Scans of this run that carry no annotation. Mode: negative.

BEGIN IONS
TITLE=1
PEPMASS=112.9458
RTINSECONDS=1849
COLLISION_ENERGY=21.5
57.0331 1
59.0487 2
68.9942 100
END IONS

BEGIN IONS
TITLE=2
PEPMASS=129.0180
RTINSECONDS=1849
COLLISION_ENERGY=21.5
61.9868 55
78.0250 42
85.0276 100
129.0179 71
END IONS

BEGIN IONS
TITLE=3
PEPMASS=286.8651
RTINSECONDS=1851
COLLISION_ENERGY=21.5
66.0374 2
112.9846 5
160.8874 8
254.8751 100
254.8967 1
273.7113 2
286.8646 3
END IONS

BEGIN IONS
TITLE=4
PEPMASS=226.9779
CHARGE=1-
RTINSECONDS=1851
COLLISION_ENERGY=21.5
68.9942 7
112.9841 100
END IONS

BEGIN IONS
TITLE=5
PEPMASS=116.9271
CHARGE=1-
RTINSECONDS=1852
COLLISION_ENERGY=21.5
70.8953 2
73.0278 1
99.9242 9
100.9245 1
116.9271 100
END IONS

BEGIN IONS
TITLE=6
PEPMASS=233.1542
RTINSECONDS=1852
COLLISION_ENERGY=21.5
53.0195 2
83.0485 3
112.9840 10
112.9910 2
127.8567 2
138.9985 31
157.8841 3
159.8923 3
176.9407 2
188.9422 4
200.9391 9
201.8795 4
201.9394 8
233.1542 100
END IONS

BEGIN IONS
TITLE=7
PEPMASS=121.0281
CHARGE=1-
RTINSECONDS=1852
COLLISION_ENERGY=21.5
64.0269 3
69.1008 3
73.9488 3
121.0281 100
END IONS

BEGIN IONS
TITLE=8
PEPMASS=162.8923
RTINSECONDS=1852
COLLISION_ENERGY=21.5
118.9904 4
119.0484 4
162.8924 100
END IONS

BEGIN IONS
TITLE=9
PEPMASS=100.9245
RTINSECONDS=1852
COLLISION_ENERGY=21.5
62.8932 4
71.0681 15
71.0725 7
85.9382 4
100.9245 100
END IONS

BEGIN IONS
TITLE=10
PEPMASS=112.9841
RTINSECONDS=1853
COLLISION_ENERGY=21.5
59.0487 2
68.9942 100
112.9841 11
END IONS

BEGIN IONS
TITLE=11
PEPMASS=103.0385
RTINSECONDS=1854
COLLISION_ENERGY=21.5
57.0330 100
59.0486 28
61.9869 10
99.9244 7
103.0385 26
END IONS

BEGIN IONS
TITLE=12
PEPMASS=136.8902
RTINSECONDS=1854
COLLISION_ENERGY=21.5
52.9101 2
54.0830 2
93.0330 13
93.0441 12
136.8904 100
END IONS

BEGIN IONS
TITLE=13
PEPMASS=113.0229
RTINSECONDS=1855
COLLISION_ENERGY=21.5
59.0487 2
68.9942 100
END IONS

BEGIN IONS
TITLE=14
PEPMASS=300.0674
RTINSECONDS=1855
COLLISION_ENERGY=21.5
68.9941 6
112.9841 100
118.9219 4
187.9405 9
191.9447 4
199.1748 4
211.9379 14
225.9191 5
231.9312 11
243.9292 7
254.9212 7
255.9280 24
261.8928 11
263.8901 18
END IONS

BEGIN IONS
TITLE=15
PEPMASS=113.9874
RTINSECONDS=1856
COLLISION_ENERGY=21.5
57.0330 4
59.0486 4
68.9942 100
69.9975 90
113.9876 19
END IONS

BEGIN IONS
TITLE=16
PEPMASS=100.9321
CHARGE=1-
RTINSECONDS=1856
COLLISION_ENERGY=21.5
99.9241 37
100.9243 53
100.9319 100
100.9445 87
101.0231 3
END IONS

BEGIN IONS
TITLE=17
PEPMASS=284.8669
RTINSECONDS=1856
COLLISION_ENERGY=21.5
93.9415 1
112.9841 14
158.8890 8
252.8767 100
252.8981 1
284.8675 2
END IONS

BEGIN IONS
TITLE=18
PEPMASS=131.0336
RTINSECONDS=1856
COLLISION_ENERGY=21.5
50.0635 11
61.9865 19
70.0895 100
70.0938 29
85.0643 24
87.0437 59
99.9243 23
113.9248 33
131.0337 20
END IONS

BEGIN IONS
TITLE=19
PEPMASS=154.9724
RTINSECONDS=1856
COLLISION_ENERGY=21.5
58.9897 8
60.9856 26
68.9943 17
101.0368 4
111.0438 3
111.0801 3
112.9841 100
END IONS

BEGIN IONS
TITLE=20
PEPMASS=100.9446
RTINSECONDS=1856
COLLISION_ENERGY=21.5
99.9242 34
100.9244 50
100.9321 100
100.9445 74
END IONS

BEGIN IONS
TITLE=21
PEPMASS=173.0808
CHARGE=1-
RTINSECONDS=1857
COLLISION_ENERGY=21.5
61.9021 4
69.0205 4
76.9574 7
78.9529 8
111.0801 51
112.9840 19
129.0545 5
129.8777 13
173.0807 100
END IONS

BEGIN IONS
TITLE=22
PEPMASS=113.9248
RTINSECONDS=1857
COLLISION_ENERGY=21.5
52.0082 2
57.0330 2
59.0486 4
68.9942 100
69.9976 92
70.9148 9
113.9249 25
END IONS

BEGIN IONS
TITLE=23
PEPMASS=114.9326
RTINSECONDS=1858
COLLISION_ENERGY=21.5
68.9942 75
87.9759 4
94.8591 5
97.9298 9
99.9243 34
114.9326 100
END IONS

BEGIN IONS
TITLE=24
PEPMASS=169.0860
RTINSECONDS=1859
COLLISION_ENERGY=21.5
71.0485 11
91.1024 6
125.0957 100
134.8637 8
169.0859 40
END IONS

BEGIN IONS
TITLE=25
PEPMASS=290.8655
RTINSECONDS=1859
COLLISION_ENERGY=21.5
164.8881 10
258.8755 100
290.8656 4
END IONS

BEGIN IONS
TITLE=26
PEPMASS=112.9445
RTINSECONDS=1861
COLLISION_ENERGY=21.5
59.0487 2
68.9942 100
END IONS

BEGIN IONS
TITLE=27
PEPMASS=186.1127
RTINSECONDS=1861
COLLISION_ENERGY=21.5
91.9275 9
125.0957 79
142.8968 21
158.8919 47
186.1125 100
END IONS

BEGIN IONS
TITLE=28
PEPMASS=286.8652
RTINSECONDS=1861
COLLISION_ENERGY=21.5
112.9842 4
160.8875 8
176.8459 3
199.1498 2
254.8750 100
254.9017 5
286.8655 3
END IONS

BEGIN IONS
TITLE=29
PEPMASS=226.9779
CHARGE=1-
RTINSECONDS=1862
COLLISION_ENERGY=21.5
68.9942 7
70.8969 1
112.9841 100
END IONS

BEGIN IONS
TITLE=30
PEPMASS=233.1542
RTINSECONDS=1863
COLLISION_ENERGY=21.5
73.0079 2
77.0440 2
83.0490 2
112.9842 12
137.0030 3
138.9986 41
156.1949 2
157.8845 4
159.8926 3
188.9416 6
200.9389 11
201.8787 4
201.9397 15
233.1543 100
END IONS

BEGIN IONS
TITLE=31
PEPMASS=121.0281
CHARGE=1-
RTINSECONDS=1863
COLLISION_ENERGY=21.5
54.7338 3
57.5666 3
70.3783 6
70.3826 19
118.2133 3
121.0281 100
END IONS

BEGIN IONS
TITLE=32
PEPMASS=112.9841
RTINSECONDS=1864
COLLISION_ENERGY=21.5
57.0330 1
59.0487 2
68.9942 100
112.9841 10
END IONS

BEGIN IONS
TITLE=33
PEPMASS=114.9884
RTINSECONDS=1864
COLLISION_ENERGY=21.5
68.9942 100
97.9297 16
99.9242 63
114.9881 11
END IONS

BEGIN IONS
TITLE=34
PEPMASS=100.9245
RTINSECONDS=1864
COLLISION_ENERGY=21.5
97.9587 3
100.9245 100
END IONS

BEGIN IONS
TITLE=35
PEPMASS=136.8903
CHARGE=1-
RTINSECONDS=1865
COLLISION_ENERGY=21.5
93.0330 13
93.0445 14
136.8904 100
END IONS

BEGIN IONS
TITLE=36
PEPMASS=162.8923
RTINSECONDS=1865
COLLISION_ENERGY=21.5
118.9910 8
162.8923 100
END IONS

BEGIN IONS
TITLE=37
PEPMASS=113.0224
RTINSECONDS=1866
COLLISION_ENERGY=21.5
59.0487 2
68.9942 100
END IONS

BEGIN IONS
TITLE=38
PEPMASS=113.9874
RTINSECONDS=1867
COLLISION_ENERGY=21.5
57.0329 4
59.0486 5
68.9942 100
69.9975 89
75.9186 1
97.9301 2
113.9876 20
END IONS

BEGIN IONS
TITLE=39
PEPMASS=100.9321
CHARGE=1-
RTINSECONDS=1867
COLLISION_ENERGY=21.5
69.8773 5
82.0137 2
100.9320 100
END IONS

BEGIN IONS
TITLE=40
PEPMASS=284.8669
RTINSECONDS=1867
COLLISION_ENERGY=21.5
112.9843 12
158.8888 8
252.8768 100
284.8673 2
END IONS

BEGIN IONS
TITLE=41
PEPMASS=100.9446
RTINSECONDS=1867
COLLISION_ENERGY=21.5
68.9582 3
100.9445 100
END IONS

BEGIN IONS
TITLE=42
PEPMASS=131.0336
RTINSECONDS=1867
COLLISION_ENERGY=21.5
85.0643 34
87.0435 100
99.9246 27
113.9244 51
131.0335 54
END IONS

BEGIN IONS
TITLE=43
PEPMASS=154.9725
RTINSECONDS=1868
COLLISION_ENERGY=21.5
58.9898 10
60.9855 27
62.0536 2
68.9943 17
70.8775 3
74.9510 2
88.8630 2
101.0366 2
111.0431 2
112.9841 100
130.9104 2
154.9730 3
END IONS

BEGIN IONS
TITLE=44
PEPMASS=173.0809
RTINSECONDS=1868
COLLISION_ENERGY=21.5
59.0123 12
70.9129 27
72.9818 5
75.9612 5
78.9529 11
108.9643 5
111.0800 51
112.9844 18
129.0910 6
173.0807 100
END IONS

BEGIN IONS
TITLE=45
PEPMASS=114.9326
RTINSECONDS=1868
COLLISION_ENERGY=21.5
68.0345 3
68.9942 58
70.9317 21
75.9155 4
97.9297 8
99.9242 27
102.0563 4
114.9326 100
END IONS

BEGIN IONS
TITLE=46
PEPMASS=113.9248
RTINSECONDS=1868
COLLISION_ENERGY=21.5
57.0329 4
59.0486 4
68.9942 100
69.9975 87
97.9297 5
113.9247 22
END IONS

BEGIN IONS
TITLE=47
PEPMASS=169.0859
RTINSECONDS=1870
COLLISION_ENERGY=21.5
70.0910 74
71.0486 11
78.0489 7
125.0960 100
134.8637 9
169.0863 49
END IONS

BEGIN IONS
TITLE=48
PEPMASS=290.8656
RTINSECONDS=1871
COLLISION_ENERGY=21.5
112.9840 1
164.8879 11
258.8755 100
290.8656 3
END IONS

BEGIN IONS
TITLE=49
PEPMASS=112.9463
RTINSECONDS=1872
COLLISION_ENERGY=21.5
59.0486 2
68.9942 100
END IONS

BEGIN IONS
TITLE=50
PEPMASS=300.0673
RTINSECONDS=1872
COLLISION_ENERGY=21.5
99.9244 3
112.9841 100
177.0878 4
187.9411 9
211.9398 9
231.9312 8
243.9279 10
255.9290 22
261.8926 6
263.8890 15
265.9025 3
END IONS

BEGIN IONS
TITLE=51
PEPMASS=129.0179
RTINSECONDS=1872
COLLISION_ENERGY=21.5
50.9529 29
71.0180 75
71.0222 100
85.0276 69
129.0181 74
END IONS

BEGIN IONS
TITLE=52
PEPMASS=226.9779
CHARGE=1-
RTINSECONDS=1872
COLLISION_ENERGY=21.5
68.9941 8
69.8624 2
112.9841 100
END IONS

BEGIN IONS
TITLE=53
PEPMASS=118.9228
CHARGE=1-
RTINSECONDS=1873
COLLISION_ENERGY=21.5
100.9241 5
118.9230 100
END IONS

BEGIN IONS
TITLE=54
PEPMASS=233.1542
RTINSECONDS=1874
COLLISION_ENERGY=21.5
77.9378 2
83.0485 2
112.9840 14
137.0028 3
138.9986 33
157.8839 3
158.8921 2
159.8930 3
188.9417 6
193.9464 2
200.9389 15
201.9399 13
233.1541 100
END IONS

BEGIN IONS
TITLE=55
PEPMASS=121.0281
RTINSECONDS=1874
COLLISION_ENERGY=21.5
63.5639 3
70.1832 7
70.1874 20
80.5738 3
93.8477 3
108.2878 3
111.3357 3
121.0281 100
END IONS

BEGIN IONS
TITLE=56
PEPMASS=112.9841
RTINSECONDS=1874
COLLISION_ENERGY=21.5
59.0487 2
68.9942 100
112.9841 10
END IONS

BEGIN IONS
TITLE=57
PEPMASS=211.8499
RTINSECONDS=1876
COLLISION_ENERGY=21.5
118.9227 6
148.1578 1
174.8803 1
176.8796 2
177.8792 1
179.8582 100
180.8583 39
211.8483 15
END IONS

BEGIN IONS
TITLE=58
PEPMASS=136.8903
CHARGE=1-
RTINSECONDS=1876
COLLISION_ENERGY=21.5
79.1106 2
93.0330 13
93.0442 10
108.9499 2
136.8905 100
END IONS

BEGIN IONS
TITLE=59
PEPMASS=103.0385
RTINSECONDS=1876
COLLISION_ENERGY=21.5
57.0330 100
59.0486 28
70.9123 50
103.0386 17
END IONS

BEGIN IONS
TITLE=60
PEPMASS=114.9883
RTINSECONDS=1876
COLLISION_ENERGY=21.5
62.9920 7
68.9942 100
97.9296 15
99.9242 69
114.9883 14
END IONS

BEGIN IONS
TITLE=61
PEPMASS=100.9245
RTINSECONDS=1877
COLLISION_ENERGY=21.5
66.0914 3
70.9478 17
70.9520 8
100.9244 100
END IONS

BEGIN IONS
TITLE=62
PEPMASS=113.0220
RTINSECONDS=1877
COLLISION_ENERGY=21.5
59.0487 2
68.9942 100
END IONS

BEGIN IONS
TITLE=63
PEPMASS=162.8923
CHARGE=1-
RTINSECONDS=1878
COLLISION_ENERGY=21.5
56.0005 2
101.9228 3
118.9226 3
118.9916 3
119.0491 5
147.8354 3
162.8924 100
END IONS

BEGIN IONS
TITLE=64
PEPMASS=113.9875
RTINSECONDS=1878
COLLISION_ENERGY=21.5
57.0330 3
59.0485 7
68.9942 100
69.9975 82
80.8868 2
97.9297 4
113.9874 19
END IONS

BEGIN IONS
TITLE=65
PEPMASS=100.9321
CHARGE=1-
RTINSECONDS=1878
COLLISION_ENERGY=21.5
61.0537 2
100.9320 100
END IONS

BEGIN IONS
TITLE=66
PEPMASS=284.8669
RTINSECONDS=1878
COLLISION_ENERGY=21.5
77.0949 1
112.9841 12
128.0911 1
136.1106 1
158.8894 10
252.8377 2
252.8768 100
252.8978 1
263.8957 1
284.8665 3
END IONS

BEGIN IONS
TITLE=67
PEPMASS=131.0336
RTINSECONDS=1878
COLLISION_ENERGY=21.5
50.9117 22
87.0434 100
99.9243 29
113.9249 89
131.0334 32
END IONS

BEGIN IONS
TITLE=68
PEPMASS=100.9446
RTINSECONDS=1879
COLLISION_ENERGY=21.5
99.9242 34
100.9244 55
100.9320 100
100.9445 86
END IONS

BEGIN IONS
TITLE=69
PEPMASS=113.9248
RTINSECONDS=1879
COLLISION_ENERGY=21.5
57.0330 2
59.0486 5
65.9642 2
68.9942 100
69.9975 94
70.9135 12
97.9298 5
113.9249 25
END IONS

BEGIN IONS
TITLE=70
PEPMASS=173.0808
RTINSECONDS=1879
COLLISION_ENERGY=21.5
59.0122 6
76.9572 7
78.9531 7
95.8848 5
111.0801 58
112.9840 14
168.0972 5
173.0807 100
END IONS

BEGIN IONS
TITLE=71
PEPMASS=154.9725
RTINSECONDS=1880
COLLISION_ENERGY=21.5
58.9899 11
60.9855 30
68.9941 17
111.0436 3
111.0797 2
112.9841 100
154.9728 3
END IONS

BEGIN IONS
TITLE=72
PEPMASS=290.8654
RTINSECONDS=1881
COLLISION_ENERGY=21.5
112.9839 1
164.8879 11
226.0340 1
258.8755 100
290.8655 3
END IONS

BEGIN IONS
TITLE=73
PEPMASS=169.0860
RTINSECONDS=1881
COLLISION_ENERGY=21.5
71.0484 10
83.0486 6
125.0593 8
125.0957 100
134.8639 8
134.8936 8
149.8650 6
169.0857 25
END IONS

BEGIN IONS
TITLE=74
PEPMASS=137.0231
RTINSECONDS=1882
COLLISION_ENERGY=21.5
93.0329 81
93.0442 74
137.0229 100
END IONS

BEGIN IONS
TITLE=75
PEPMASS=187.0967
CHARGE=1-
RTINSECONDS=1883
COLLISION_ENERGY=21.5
73.9743 3
99.9243 5
115.9190 4
125.0960 40
142.8971 11
143.8974 12
158.8919 18
159.8925 20
187.0967 100
END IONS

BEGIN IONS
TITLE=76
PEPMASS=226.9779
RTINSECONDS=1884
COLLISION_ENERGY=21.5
68.9942 7
70.9519 1
112.9841 100
END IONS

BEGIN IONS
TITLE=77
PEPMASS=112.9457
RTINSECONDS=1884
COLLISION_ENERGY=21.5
59.0487 2
68.9942 100
END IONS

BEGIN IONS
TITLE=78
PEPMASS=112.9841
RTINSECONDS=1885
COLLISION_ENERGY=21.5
59.0487 2
68.9942 100
112.9841 10
END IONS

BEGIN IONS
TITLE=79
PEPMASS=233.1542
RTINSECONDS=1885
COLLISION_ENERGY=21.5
63.9904 2
83.0489 2
112.9841 12
137.0029 3
138.9987 32
157.8841 3
158.8847 2
159.8916 3
188.9417 6
200.9394 14
201.9400 10
233.1541 100
END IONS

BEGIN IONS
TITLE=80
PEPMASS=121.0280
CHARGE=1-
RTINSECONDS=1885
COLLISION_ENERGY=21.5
55.5335 3
57.4659 3
64.4767 3
65.1736 3
70.1830 4
70.1872 26
80.2962 3
87.5965 3
90.1715 3
97.2668 4
121.0280 100
END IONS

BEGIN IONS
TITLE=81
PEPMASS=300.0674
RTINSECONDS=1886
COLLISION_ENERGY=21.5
68.9943 6
76.1026 4
112.9841 100
148.0713 4
187.9412 9
211.9381 16
231.9314 7
243.9284 8
255.9285 21
261.8918 6
263.8885 15
297.1248 4
END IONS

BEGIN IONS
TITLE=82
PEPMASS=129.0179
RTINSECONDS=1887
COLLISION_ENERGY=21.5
62.9900 75
85.0280 100
101.0220 73
END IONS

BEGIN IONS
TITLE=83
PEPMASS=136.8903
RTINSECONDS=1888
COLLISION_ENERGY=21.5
57.0765 3
93.0329 13
93.0442 11
105.8524 2
108.0207 3
116.9601 3
120.1382 2
123.0885 3
136.8904 100
END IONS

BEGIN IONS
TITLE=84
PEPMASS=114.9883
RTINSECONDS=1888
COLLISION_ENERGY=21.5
68.9942 100
69.0627 5
71.0488 5
97.9297 18
99.9242 66
END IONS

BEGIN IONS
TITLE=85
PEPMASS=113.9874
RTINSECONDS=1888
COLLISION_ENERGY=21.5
53.0420 2
57.0329 4
59.0486 4
68.9942 100
69.9975 87
97.9299 3
113.9876 17
END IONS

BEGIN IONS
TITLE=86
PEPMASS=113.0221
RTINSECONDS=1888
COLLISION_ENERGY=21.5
59.0486 2
68.9942 100
END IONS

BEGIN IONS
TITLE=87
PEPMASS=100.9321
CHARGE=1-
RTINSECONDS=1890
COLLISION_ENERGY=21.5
54.0495 2
65.9679 2
76.0674 2
94.9318 3
100.9320 100
END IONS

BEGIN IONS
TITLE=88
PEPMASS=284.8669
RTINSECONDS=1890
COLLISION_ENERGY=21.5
69.9362 13
69.9405 3
112.9842 16
113.0519 1
158.8893 12
252.8768 100
284.8654 3
END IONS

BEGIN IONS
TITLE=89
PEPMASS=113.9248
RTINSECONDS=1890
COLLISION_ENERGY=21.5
57.0330 5
59.0486 6
68.9942 100
69.9975 83
97.0802 2
97.9296 3
113.9249 23
END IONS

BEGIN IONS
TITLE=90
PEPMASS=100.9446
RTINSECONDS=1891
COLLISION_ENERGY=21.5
53.9802 2
100.9445 100
END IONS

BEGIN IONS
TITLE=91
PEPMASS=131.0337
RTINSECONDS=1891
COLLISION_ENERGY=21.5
85.0645 35
87.0435 100
99.9243 67
113.9246 53
131.0330 36
END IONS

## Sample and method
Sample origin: Solanum lycopersicum
Mass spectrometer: Thermo Q Exactive Plus Orbitrap
Study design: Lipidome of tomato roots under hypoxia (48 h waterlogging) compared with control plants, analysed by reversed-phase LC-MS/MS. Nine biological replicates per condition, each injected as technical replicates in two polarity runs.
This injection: treatment: control (no waterlogging); strain: Moneymaker; material: roots; method: C30 reversed phase, negative mode; extract: isopropanol/chloroform/methanol lipid extraction
Data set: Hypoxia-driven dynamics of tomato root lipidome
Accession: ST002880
